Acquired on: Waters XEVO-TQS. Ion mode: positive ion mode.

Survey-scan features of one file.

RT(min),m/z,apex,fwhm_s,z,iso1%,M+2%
1.27,182.683,3.4e7,73,-,-,-
1.27,206.813,3.3e7,60,-,-,-
1.27,206.941,3.3e7,66,-,-,-
1.27,206.877,3.2e7,60,-,-,-
1.27,347.624,3.2e7,19,-,-,-
1.27,238.815,3.2e7,63,-,-,-
1.27,166.809,3.1e7,63,-,-,-
1.27,180.442,3.1e7,76,-,-,-
1.27,347.752,3.1e7,22,-,-,-
1.27,167.385,3.1e7,60,-,-,-
1.27,206.749,3.1e7,73,-,-,-
1.27,207.005,3.1e7,60,-,-,-
1.27,238.751,3.0e7,63,-,-,-
1.27,238.687,3.0e7,70,-,-,-
1.27,183.963,3.0e7,73,-,-,-
1.27,239.071,3.0e7,66,-,-,-
1.27,205.212,2.9e7,54,-,-,-
1.27,347.560,2.9e7,22,-,-,-
1.27,239.007,2.9e7,73,-,-,-
1.27,347.688,2.9e7,22,-,-,-
1.27,345.704,2.8e7,22,-,-,-
1.27,204.444,2.8e7,63,-,-,-
1.27,347.496,2.8e7,19,-,-,-
1.27,183.131,2.8e7,73,-,-,-
1.27,349.736,2.8e7,25,-,-,-
1.27,182.555,2.8e7,73,-,-,-
1.27,347.816,2.7e7,22,-,-,-
1.27,206.685,2.7e7,63,-,-,-
1.27,238.623,2.7e7,73,-,-,-
1.27,166.681,2.7e7,63,-,-,-
1.27,347.880,2.7e7,22,-,-,-
1.27,167.065,2.7e7,66,-,-,-
1.27,166.617,2.7e7,70,-,-,-
1.27,349.544,2.7e7,25,-,-,-
1.27,349.672,2.7e7,22,-,-,-
1.27,349.864,2.6e7,22,-,-,-
1.27,349.608,2.6e7,25,-,-,-
1.27,345.576,2.6e7,22,-,-,-
1.27,181.211,2.6e7,82,-,-,-
1.27,207.069,2.6e7,76,-,-,-
